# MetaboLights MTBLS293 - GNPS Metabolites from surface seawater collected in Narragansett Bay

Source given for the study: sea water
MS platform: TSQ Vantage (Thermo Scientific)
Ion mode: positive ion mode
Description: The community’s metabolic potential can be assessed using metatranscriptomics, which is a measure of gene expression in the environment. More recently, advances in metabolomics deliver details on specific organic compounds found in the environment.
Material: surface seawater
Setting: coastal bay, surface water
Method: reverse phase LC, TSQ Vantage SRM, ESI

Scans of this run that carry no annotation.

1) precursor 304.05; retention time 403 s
106.8712 <6>;
128.0292 <2>;
142.8679 <3>;
162.0388 <4>;
200.8642 <2>;
211.0420 <4>;
218.8432 <7>;
235.1253 <2>;
241.2570 <13>;
244.0517 <8>;
246.1815 <7>;
258.2351 <16>;
260.1456 <17>;
262.9018 <100>;
276.9629 <3>;
280.8961 <9>;
286.0269 <2>

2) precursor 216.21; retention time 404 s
118.0600 <8>;
127.1695 <3>;
143.1864 <4>;
150.8611 <4>;
155.1549 <4>;
157.0838 <14>;
160.1126 <4>;
169.9548 <7>;
170.9309 <29>;
173.8629 <7>;
174.9416 <100>;
188.2080 <4>;
196.0125 <6>;
197.9375 <46>;
199.1588 <66>

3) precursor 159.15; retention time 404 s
64.9257 <10>;
72.0121 <21>;
75.9979 <5>;
90.9119 <4>;
101.9863 <13>;
103.0311 <10>;
106.9267 <27>;
107.8708 <5>;
112.9809 <6>;
113.9314 <69>;
114.8757 <12>;
116.0994 <5>;
119.0342 <6>;
123.8654 <4>;
140.9622 <100>;
141.9369 <26>;
146.8620 <16>;
149.9209 <7>

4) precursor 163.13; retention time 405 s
72.9357 <3>;
88.9927 <2>;
91.0553 <19>;
107.0023 <10>;
120.0321 <6>;
120.9109 <100>;
121.9364 <19>;
136.0963 <3>;
138.8646 <5>;
139.9954 <5>;
144.9476 <7>

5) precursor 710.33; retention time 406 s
373.2036 <5>;
391.0532 <5>;
426.4482 <5>;
449.0853 <17>;
457.2049 <5>;
492.3268 <13>;
501.9772 <19>;
502.5358 <4>;
520.1796 <81>;
559.1109 <5>;
585.1238 <4>;
603.0583 <22>;
621.2412 <35>;
692.1909 <100>;
692.8683 <3>

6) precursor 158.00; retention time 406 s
76.0565 <2>;
98.0409 <3>;
102.0054 <27>;
106.9112 <100>;
113.9025 <2>;
115.8956 <7>;
123.0352 <2>;
125.0066 <3>;
129.9433 <3>;
140.0092 <11>;
141.0745 <3>

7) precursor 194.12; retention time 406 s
99.9019 <9>;
118.1076 <2>;
134.9101 <26>;
148.0961 <3>;
152.0247 <4>;
152.8699 <100>;
159.1306 <3>;
166.0513 <10>;
170.8202 <13>;
175.9654 <5>;
177.1416 <5>

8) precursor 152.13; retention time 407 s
88.8803 <10>;
89.9001 <10>;
106.0187 <5>;
107.9406 <30>;
109.1370 <5>;
109.9509 <15>;
111.0010 <47>;
111.9631 <7>;
124.0282 <19>;
124.9420 <8>;
126.0163 <3>;
131.8746 <3>;
133.9614 <52>;
135.0784 <100>;
139.9535 <27>

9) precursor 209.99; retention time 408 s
63.9871 <5>;
82.9918 <4>;
122.1162 <8>;
126.9124 <12>;
128.1167 <6>;
139.0906 <6>;
150.0759 <13>;
151.1132 <9>;
154.0527 <18>;
167.0856 <4>;
168.0228 <11>;
168.8711 <99>;
170.0210 <17>;
183.1641 <16>;
191.0985 <18>;
192.1492 <15>;
193.0217 <100>;
194.1809 <5>

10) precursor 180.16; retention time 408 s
67.0058 <16>;
88.0671 <49>;
89.9223 <42>;
98.0707 <20>;
116.0049 <27>;
117.9507 <32>;
120.0128 <14>;
122.1258 <23>;
122.9948 <26>;
135.0330 <27>;
135.9458 <15>;
137.9839 <43>;
139.0353 <40>;
151.0816 <14>;
152.0378 <52>;
153.0281 <19>;
162.0819 <54>;
163.0682 <100>

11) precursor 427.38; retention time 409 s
128.9230 <22>;
141.1369 <2>;
147.0593 <4>;
190.9825 <4>;
239.9552 <2>;
269.0671 <100>;
285.8654 <2>;
287.2254 <30>;
315.1942 <11>;
337.1192 <3>;
345.9523 <4>;
364.3841 <4>;
381.0060 <3>;
382.1561 <2>;
408.8798 <13>;
418.3112 <5>;
418.8123 <6>

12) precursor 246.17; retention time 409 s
156.0655 <3>;
163.9573 <2>;
173.0445 <3>;
178.9485 <5>;
186.0003 <6>;
186.9652 <99>;
188.2234 <10>;
200.1212 <3>;
201.2290 <3>;
204.9687 <24>;
211.1255 <3>;
213.9816 <5>;
218.9379 <4>;
228.1003 <22>;
229.0170 <100>;
237.1145 <7>

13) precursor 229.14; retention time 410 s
95.0113 <8>;
124.9965 <5>;
129.0152 <27>;
130.1432 <5>;
141.0712 <8>;
146.9542 <33>;
151.1203 <7>;
155.0480 <4>;
167.1714 <9>;
173.2207 <5>;
183.1478 <3>;
187.0213 <19>;
187.9386 <38>;
193.1183 <7>;
197.1254 <7>;
211.0425 <100>;
212.0618 <10>;
229.1402 <15>

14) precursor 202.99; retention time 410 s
94.9378 <5>;
116.0124 <18>;
121.1012 <32>;
140.9532 <16>;
143.0312 <25>;
149.8973 <37>;
157.0482 <25>;
158.1183 <14>;
161.1566 <17>;
161.7974 <7>;
170.1927 <20>;
171.1388 <38>;
174.0799 <25>;
175.1038 <36>;
181.9829 <43>;
184.0102 <23>;
185.0838 <100>;
186.0022 <10>

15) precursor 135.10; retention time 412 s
88.8859 <100>;
102.9498 <6>;
106.8819 <7>;
117.0310 <59>

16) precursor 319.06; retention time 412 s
168.9167 <3>;
205.1944 <4>;
215.1272 <3>;
217.1286 <6>;
239.2846 <5>;
245.1595 <9>;
248.1502 <9>;
259.0499 <43>;
261.0179 <23>;
273.2538 <30>;
275.2791 <22>;
277.9761 <100>;
281.2900 <9>;
282.8387 <41>;
284.2018 <8>;
285.1237 <5>;
287.1250 <3>;
301.1707 <29>

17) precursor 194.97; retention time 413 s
57.9857 <6>;
88.8627 <13>;
132.9685 <11>;
134.8971 <20>;
137.9932 <7>;
151.1031 <3>;
152.8943 <8>;
153.8576 <100>;
166.0136 <6>;
167.0248 <3>;
176.1279 <5>;
177.1221 <12>

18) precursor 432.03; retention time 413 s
205.0420 <10>;
220.1937 <16>;
304.1638 <18>;
309.0980 <100>;
312.3134 <28>;
327.9289 <45>;
342.2520 <18>;
371.0259 <12>;
372.0342 <10>;
376.1667 <6>;
377.8231 <29>;
385.0630 <21>;
388.2719 <43>;
390.1914 <12>;
390.9863 <43>;
394.0895 <64>;
413.5057 <60>;
422.3096 <41>

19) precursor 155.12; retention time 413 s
72.9595 <77>;
83.0561 <4>;
95.0438 <14>;
97.0007 <2>;
109.0990 <30>;
111.0363 <5>;
111.8566 <6>;
112.8831 <15>;
113.9613 <51>;
115.0456 <4>;
119.1449 <4>;
123.0482 <8>;
124.8966 <16>;
126.9700 <10>;
127.9674 <5>;
135.0465 <9>;
136.9580 <100>;
138.0741 <12>

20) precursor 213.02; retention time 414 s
87.9366 <20>;
102.0906 <2>;
119.0882 <5>;
130.9875 <8>;
132.9940 <2>;
151.1843 <9>;
158.9485 <4>;
163.1254 <8>;
166.8446 <100>;
168.0112 <3>;
170.0515 <14>;
171.8096 <9>;
194.1420 <13>;
194.9594 <62>;
196.1216 <4>

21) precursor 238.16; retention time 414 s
87.9542 <14>;
109.1132 <5>;
141.0024 <17>;
153.9862 <8>;
161.1322 <3>;
163.9137 <6>;
170.9583 <7>;
178.1942 <6>;
179.0848 <19>;
179.9577 <5>;
192.9962 <100>;
195.0013 <8>;
196.1107 <40>;
197.0372 <64>;
202.1450 <9>;
207.1864 <11>;
220.0392 <38>;
221.1973 <27>

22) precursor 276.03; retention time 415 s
130.0321 <4>;
132.1164 <4>;
155.0839 <3>;
187.1385 <6>;
187.9928 <5>;
205.1343 <69>;
213.8674 <3>;
215.0155 <6>;
230.0709 <3>;
231.0098 <16>;
232.0402 <3>;
234.1966 <3>;
234.9586 <100>;
241.1425 <7>;
256.8064 <7>;
258.0576 <39>;
259.1761 <11>;
259.7396 <3>

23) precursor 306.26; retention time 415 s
144.9016 <11>;
216.9323 <18>;
252.9783 <7>;
269.7125 <31>;
287.9274 <3>;
288.9707 <100>

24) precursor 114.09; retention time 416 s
68.9085 <15>;
71.0152 <4>;
72.9340 <100>;
78.9225 <67>;
84.0115 <7>;
85.0062 <2>;
86.9876 <5>;
95.9299 <79>;
96.9039 <27>

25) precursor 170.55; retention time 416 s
71.9418 <18>;
83.0734 <2>;
88.9417 <100>;
97.8818 <2>;
110.0386 <2>;
124.1621 <5>;
129.9087 <3>;
142.0252 <3>;
143.1523 <5>;
149.9265 <5>;
152.0984 <9>;
153.0318 <11>

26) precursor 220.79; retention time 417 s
90.9065 <5>;
116.9748 <4>;
137.9725 <3>;
138.9964 <4>;
159.1827 <5>;
164.1341 <7>;
165.1141 <3>;
171.1311 <4>;
175.0417 <8>;
176.0532 <3>;
177.0213 <10>;
179.0318 <17>;
179.8721 <2>;
190.1546 <4>;
199.9011 <3>;
202.1095 <3>;
202.9143 <100>;
205.1494 <2>

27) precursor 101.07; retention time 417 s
55.9878 <2>;
58.8943 <34>;
59.9223 <100>;
72.9495 <11>;
82.9128 <29>;
83.9285 <10>;
91.9758 <4>

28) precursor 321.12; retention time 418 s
112.9547 <6>;
133.8656 <7>;
148.9695 <7>;
156.0974 <77>;
183.1838 <14>;
191.1170 <9>;
222.8822 <6>;
236.0097 <11>;
236.8361 <19>;
240.2501 <7>;
254.7977 <31>;
260.9783 <100>;
265.0937 <11>;
274.9293 <67>;
278.9949 <21>;
284.9919 <81>;
303.1171 <77>;
312.3163 <25>

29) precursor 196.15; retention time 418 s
80.9267 <8>;
89.0651 <4>;
89.8691 <4>;
94.9800 <10>;
109.0261 <8>;
118.9859 <6>;
133.0047 <4>;
134.1007 <5>;
140.0541 <4>;
148.9219 <4>;
149.9147 <11>;
151.0711 <9>;
152.0725 <5>;
153.9583 <17>;
154.8545 <81>;
161.0561 <56>;
178.1057 <21>;
179.0074 <100>

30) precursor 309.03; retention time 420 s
175.1566 <4>;
200.9072 <7>;
222.2067 <9>;
248.9624 <3>;
251.2594 <4>;
259.2344 <4>;
262.9385 <100>;
264.0040 <4>;
267.0416 <3>;
268.0278 <68>;
270.9311 <7>;
272.9596 <13>;
280.2289 <12>;
285.7684 <14>;
290.2501 <11>;
291.1375 <54>;
296.7682 <6>;
300.1086 <34>

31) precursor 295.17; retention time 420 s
120.8653 <4>;
136.0128 <100>;
235.0291 <3>;
249.0190 <20>;
252.8129 <2>;
253.8565 <8>;
260.0967 <3>;
276.9920 <7>;
278.1156 <33>

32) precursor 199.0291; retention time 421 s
66.9737 <18>;
72.0358 <24>;
78.9134 <16>;
81.0243 <58>;
82.9339 <98>;
85.9797 <21>;
92.9642 <50>;
94.9223 <47>;
96.9568 <96>;
100.0285 <25>;
107.0358 <54>;
110.9716 <41>;
113.9630 <29>;
121.0308 <44>;
128.0805 <25>;
157.9155 <100>;
180.1826 <16>;
181.1251 <27>

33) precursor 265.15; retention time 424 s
99.9668 <14>;
119.9549 <2>;
165.9730 <100>;
204.9950 <2>;
217.0582 <2>;
218.9419 <52>;
224.0706 <9>;
228.8852 <2>;
247.1322 <12>;
248.1346 <2>

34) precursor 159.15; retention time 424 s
64.9530 <2>;
71.9606 <2>;
90.9570 <2>;
96.8588 <29>;
102.1257 <5>;
103.0839 <4>;
108.0134 <3>;
113.0594 <3>;
113.9897 <100>;
114.9766 <7>;
116.0371 <5>;
116.8806 <25>;
137.8822 <10>;
140.9730 <20>;
141.9257 <2>;
147.0076 <4>;
147.8931 <2>

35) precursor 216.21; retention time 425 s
74.9445 <3>;
81.9634 <3>;
119.9863 <14>;
129.1725 <3>;
132.0553 <3>;
133.9741 <5>;
141.0997 <8>;
170.0341 <16>;
171.1239 <53>;
174.0778 <6>;
174.8683 <100>;
176.1109 <2>;
181.0317 <3>;
184.8920 <4>;
189.1427 <8>;
194.9651 <15>;
198.0270 <15>;
199.2423 <33>

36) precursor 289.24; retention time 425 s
126.9264 <14>;
129.8377 <10>;
137.0649 <10>;
144.8842 <17>;
157.1610 <9>;
158.9673 <10>;
172.0971 <6>;
195.0910 <9>;
201.1846 <9>;
242.9132 <8>;
244.2339 <32>;
244.9156 <16>;
247.7983 <100>;
252.8447 <8>;
259.0908 <6>;
264.8984 <8>;
265.8477 <8>;
271.0891 <57>

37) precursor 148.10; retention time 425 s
71.9196 <49>;
78.1078 <14>;
85.9799 <35>;
93.9853 <28>;
102.0384 <11>;
103.8839 <17>;
105.0833 <3>;
107.1229 <48>;
126.9013 <88>;
130.0631 <100>;
130.9802 <34>;
137.0451 <7>

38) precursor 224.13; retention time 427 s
79.0403 <3>;
93.0299 <8>;
121.0780 <7>;
138.0058 <3>;
144.0476 <2>;
146.1686 <3>;
155.0400 <3>;
164.9729 <75>;
176.9123 <11>;
177.9471 <78>;
179.0049 <29>;
180.9791 <4>;
182.9581 <100>;
205.9749 <9>;
207.0723 <34>

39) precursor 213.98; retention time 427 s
88.0766 <29>;
121.0945 <11>;
127.9425 <9>;
131.1759 <24>;
135.0814 <16>;
137.1031 <10>;
138.0706 <8>;
155.0538 <11>;
157.8271 <100>;
166.9459 <16>;
169.1561 <16>;
172.9609 <97>;
186.9090 <24>;
188.9202 <10>;
193.1666 <8>;
195.0934 <24>;
196.0458 <50>;
196.9306 <48>

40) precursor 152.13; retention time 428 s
88.9006 <3>;
93.9044 <2>;
96.0240 <9>;
105.8675 <3>;
106.9896 <12>;
107.9844 <68>;
109.0376 <13>;
110.9316 <42>;
111.9756 <3>;
123.9653 <12>;
124.9681 <7>;
130.8924 <29>;
134.0162 <31>;
134.9500 <100>;
137.1253 <2>;
140.0951 <15>;
149.1893 <6>

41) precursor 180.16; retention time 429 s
60.0000 <2>;
69.9254 <24>;
89.9938 <25>;
120.9707 <21>;
125.9182 <14>;
133.1171 <6>;
134.0005 <12>;
135.1267 <61>;
136.1614 <27>;
138.0871 <14>;
138.9414 <60>;
145.0735 <11>;
152.0914 <10>;
156.9550 <7>;
159.1094 <10>;
161.9162 <100>

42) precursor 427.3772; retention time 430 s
128.9974 <28>;
147.0596 <4>;
149.0506 <3>;
204.0687 <2>;
225.2553 <5>;
253.2201 <4>;
262.8963 <2>;
268.9560 <100>;
287.1948 <26>;
315.2921 <5>;
323.2195 <4>;
345.8521 <3>;
364.0276 <2>;
386.1779 <4>;
388.9645 <3>;
390.9894 <7>;
409.0676 <8>

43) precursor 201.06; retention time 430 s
69.0003 <6>;
83.0441 <12>;
94.9427 <6>;
101.0565 <6>;
104.8658 <7>;
109.0570 <8>;
114.0524 <33>;
128.9006 <23>;
130.1322 <14>;
141.1673 <12>;
151.1018 <17>;
155.0902 <14>;
156.1585 <26>;
160.0350 <77>;
169.0810 <5>;
173.0041 <22>;
180.0431 <38>;
183.0445 <100>

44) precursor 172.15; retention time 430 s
72.0428 <9>;
72.9351 <8>;
85.9434 <2>;
89.9499 <30>;
113.9801 <2>;
116.0473 <6>;
125.8597 <100>;
128.0100 <3>;
129.9236 <5>;
130.8298 <13>;
144.1373 <2>;
154.0168 <30>;
154.9045 <13>

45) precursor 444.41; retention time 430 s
313.2589 <8>;
321.0078 <16>;
344.0352 <24>;
351.3827 <11>;
391.2995 <3>;
398.0468 <11>;
399.1768 <33>;
408.3340 <9>;
416.7584 <9>;
425.3849 <26>;
426.0059 <23>;
426.9472 <85>;
427.6931 <9>;
435.0768 <100>;
436.2035 <15>

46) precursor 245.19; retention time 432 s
86.0008 <100>;
132.0773 <7>;
186.9992 <9>;
199.0869 <13>;
203.1216 <2>;
203.9831 <5>;
227.0331 <20>

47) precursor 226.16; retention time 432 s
169.9552 <3>;
183.9755 <6>;
184.9628 <36>;
190.2106 <8>;
207.9411 <20>;
209.0568 <100>;
217.0719 <2>

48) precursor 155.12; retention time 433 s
72.9623 <100>;
93.0618 <3>;
94.9841 <12>;
95.8826 <4>;
97.0399 <8>;
108.9536 <46>;
110.0904 <3>;
111.0554 <17>;
112.0133 <16>;
113.1244 <12>;
113.9533 <31>;
123.0157 <13>;
125.0574 <7>;
127.0459 <21>;
135.0074 <4>;
136.9156 <83>;
138.0576 <8>;
145.8779 <9>

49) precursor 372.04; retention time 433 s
129.0847 <55>;
129.9182 <12>;
147.0038 <47>;
148.0546 <28>;
213.1201 <10>;
219.1563 <14>;
241.8684 <18>;
256.2507 <8>;
259.0285 <97>;
260.1230 <20>;
293.6916 <33>;
326.9326 <16>;
331.0533 <100>;
335.8678 <48>;
354.3420 <19>;
355.1103 <26>;
356.7501 <17>;
366.2180 <26>

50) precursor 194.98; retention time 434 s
57.9651 <6>;
88.9153 <9>;
132.9606 <13>;
134.9456 <16>;
135.9890 <4>;
138.0507 <7>;
151.0935 <4>;
153.0145 <6>;
153.8611 <100>;
159.2026 <3>;
173.9951 <3>;
177.0412 <10>

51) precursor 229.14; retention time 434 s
105.0334 <9>;
115.0000 <4>;
128.8897 <29>;
130.0441 <5>;
147.0081 <36>;
150.9355 <14>;
154.9590 <4>;
175.0219 <4>;
179.1170 <4>;
183.1300 <3>;
186.9126 <8>;
187.9922 <26>;
193.0218 <9>;
202.0971 <2>;
211.0535 <100>

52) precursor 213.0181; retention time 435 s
80.8780 <4>;
88.1015 <16>;
93.9940 <6>;
94.9888 <3>;
135.0879 <5>;
136.9017 <8>;
138.9514 <4>;
163.1932 <10>;
166.1624 <7>;
166.8698 <100>;
169.0453 <5>;
169.8976 <4>;
171.0708 <5>;
171.7993 <27>;
177.1927 <14>;
194.2123 <9>;
195.0746 <48>;
196.0746 <3>

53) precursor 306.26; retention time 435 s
144.9915 <10>;
252.7870 <5>;
270.2530 <4>;
288.1449 <3>;
288.9016 <100>

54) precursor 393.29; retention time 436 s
149.0089 <68>;
150.0456 <100>;
151.0514 <48>;
168.9863 <9>;
188.0191 <23>;
233.2224 <12>;
260.1957 <5>;
280.0411 <32>;
280.9940 <17>;
308.0805 <8>;
308.8887 <12>;
317.2362 <7>;
346.9823 <24>;
351.3305 <13>;
352.0764 <8>;
355.1289 <6>;
358.2638 <16>;
375.0518 <93>

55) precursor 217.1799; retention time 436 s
73.0183 <25>;
98.9345 <28>;
118.9914 <15>;
127.0395 <47>;
135.0613 <6>;
141.1478 <14>;
145.0492 <26>;
155.0606 <43>;
156.9540 <9>;
170.8613 <12>;
172.2131 <8>;
173.0079 <25>;
174.9817 <39>;
176.0183 <56>;
187.0618 <20>;
189.0622 <8>;
198.9517 <100>;
200.0551 <18>

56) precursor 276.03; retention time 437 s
125.0016 <4>;
141.1682 <2>;
187.9731 <4>;
192.1635 <2>;
193.1525 <3>;
217.1188 <6>;
230.2386 <7>;
231.1161 <5>;
234.2130 <7>;
234.8981 <100>;
241.0180 <7>;
248.2171 <3>;
251.8144 <4>;
258.1347 <14>;
258.7808 <11>;
260.2079 <3>;
266.3040 <5>;
267.0925 <3>

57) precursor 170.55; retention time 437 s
88.9226 <100>;
126.1048 <2>;
129.0544 <4>;
129.9353 <5>;
134.8351 <3>;
149.9024 <3>;
151.9070 <4>;
153.0291 <5>

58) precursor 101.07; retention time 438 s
54.9375 <7>;
58.0405 <11>;
68.9908 <6>;
71.8977 <9>;
73.0304 <34>;
83.0031 <100>;
83.9940 <11>

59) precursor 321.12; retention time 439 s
148.8816 <11>;
156.1190 <81>;
169.1490 <17>;
209.1997 <26>;
237.0369 <13>;
241.0021 <8>;
247.2804 <7>;
260.9642 <74>;
268.2297 <10>;
274.8541 <100>;
279.2492 <47>;
280.0106 <38>;
285.0114 <63>;
293.0064 <16>;
293.9809 <14>;
303.0750 <25>;
311.1553 <26>;
311.7212 <12>

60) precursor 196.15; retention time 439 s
84.0233 <13>;
95.0206 <6>;
99.9949 <5>;
109.0815 <6>;
133.1542 <15>;
134.0205 <11>;
137.0783 <10>;
148.8299 <8>;
149.9000 <21>;
151.0284 <6>;
152.8684 <5>;
153.8864 <11>;
154.8057 <100>;
157.9563 <5>;
161.0044 <90>;
167.9997 <12>;
178.0204 <33>;
179.0043 <90>

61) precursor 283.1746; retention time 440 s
88.9027 <44>;
133.0317 <100>;
134.0297 <4>;
176.9980 <75>;
194.9604 <22>;
211.0983 <3>;
221.1049 <5>;
239.0757 <15>;
240.9691 <4>;
247.2740 <3>;
251.1063 <3>;
265.0982 <11>

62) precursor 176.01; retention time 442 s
56.9574 <6>;
81.9458 <6>;
85.8675 <3>;
108.1170 <7>;
118.0395 <6>;
129.9923 <43>;
130.9738 <20>;
133.9523 <6>;
140.0755 <6>;
141.0500 <15>;
143.8346 <14>;
149.0741 <4>;
155.0742 <54>;
157.0575 <13>;
158.0008 <77>;
159.1122 <100>;
164.1967 <10>;
167.0052 <35>

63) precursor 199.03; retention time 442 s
71.9004 <20>;
78.9351 <25>;
80.9493 <45>;
82.9951 <84>;
92.9531 <40>;
95.0490 <45>;
96.9864 <100>;
99.9783 <34>;
106.9305 <43>;
110.9564 <35>;
113.9234 <22>;
120.9546 <38>;
125.0813 <20>;
128.1705 <18>;
156.1609 <17>;
157.9402 <75>;
181.1144 <24>;
190.0125 <21>

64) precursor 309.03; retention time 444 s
132.8820 <3>;
244.8966 <7>;
252.2079 <2>;
263.0171 <100>;
267.7065 <44>;
270.8965 <3>;
271.9112 <2>;
285.9066 <7>;
290.2497 <3>;
291.0602 <22>

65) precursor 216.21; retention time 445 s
97.0420 <4>;
99.1115 <4>;
110.0532 <4>;
129.9948 <5>;
133.1116 <7>;
133.8690 <6>;
138.0683 <6>;
143.1293 <10>;
146.1071 <12>;
147.9454 <2>;
166.0405 <3>;
171.0369 <64>;
174.9670 <100>;
186.1028 <19>;
188.2367 <5>;
198.1440 <7>;
198.9006 <65>;
203.8673 <5>

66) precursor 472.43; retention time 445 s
287.0275 <15>;
292.7331 <42>;
320.7574 <17>;
333.9465 <16>;
349.7937 <11>;
354.9612 <11>;
361.0401 <24>;
383.1999 <19>;
396.9120 <18>;
404.7690 <31>;
427.3575 <100>;
428.9034 <27>;
430.9165 <46>;
448.7405 <70>;
453.9971 <67>;
454.8727 <28>;
462.7784 <91>;
463.7126 <87>

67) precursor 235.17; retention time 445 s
101.0164 <7>;
123.0589 <3>;
153.1388 <4>;
179.1634 <100>;
183.2142 <3>;
188.9696 <7>;
192.8977 <3>;
193.9592 <60>;
211.9713 <5>;
217.1176 <18>;
218.2582 <6>

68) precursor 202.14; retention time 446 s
89.9633 <3>;
112.0034 <8>;
115.0302 <5>;
125.8434 <6>;
129.9883 <58>;
142.0484 <11>;
146.0119 <4>;
156.1171 <2>;
156.9351 <4>;
158.9467 <5>;
160.0352 <46>;
160.9079 <100>;
170.1170 <9>;
173.1390 <7>;
175.1329 <25>;
180.9504 <2>;
184.1079 <45>;
185.1919 <98>

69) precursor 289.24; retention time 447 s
100.0852 <7>;
145.1193 <14>;
155.9574 <14>;
189.1137 <7>;
195.0194 <10>;
216.1583 <17>;
216.8700 <26>;
225.1858 <22>;
228.1383 <13>;
231.1273 <10>;
242.9891 <33>;
247.9360 <100>;
253.2684 <22>;
254.0723 <12>;
266.0831 <8>;
271.1599 <54>;
274.1497 <7>;
280.0717 <8>

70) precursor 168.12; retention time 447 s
109.1322 <3>;
111.9307 <6>;
122.9895 <3>;
126.8533 <75>;
137.8527 <5>;
140.0903 <2>;
141.1163 <3>;
147.1411 <12>;
150.0110 <39>;
151.0077 <100>;
159.0847 <4>

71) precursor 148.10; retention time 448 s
71.9263 <100>;
74.9427 <15>;
85.9167 <5>;
87.9177 <29>;
100.1219 <27>;
101.8751 <11>;
103.0616 <55>;
103.9146 <28>;
126.9045 <65>;
136.0169 <76>

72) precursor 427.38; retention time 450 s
128.9583 <23>;
139.0410 <4>;
140.8661 <5>;
146.9503 <3>;
148.9124 <5>;
201.1139 <3>;
251.1787 <6>;
269.0234 <100>;
286.9922 <47>;
315.0792 <10>;
334.4080 <2>;
337.0040 <3>;
390.8740 <5>;
408.9090 <4>;
409.4258 <3>;
410.2222 <7>;
411.2541 <3>;
420.8818 <3>

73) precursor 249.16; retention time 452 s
83.9875 <3>;
147.1335 <2>;
167.2036 <2>;
176.0401 <3>;
188.9476 <8>;
192.1521 <3>;
193.1757 <10>;
199.0612 <2>;
202.9150 <16>;
206.9727 <100>;
213.0450 <12>;
220.9325 <6>;
222.0014 <2>;
224.9818 <8>;
230.9955 <18>;
232.2142 <3>

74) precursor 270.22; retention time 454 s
103.1238 <4>;
133.0979 <5>;
150.0475 <6>;
158.1266 <10>;
161.9805 <12>;
192.7821 <5>;
207.0703 <7>;
225.1764 <7>;
227.2244 <22>;
227.8885 <16>;
229.0164 <20>;
239.0336 <2>;
252.1955 <38>;
253.1283 <100>
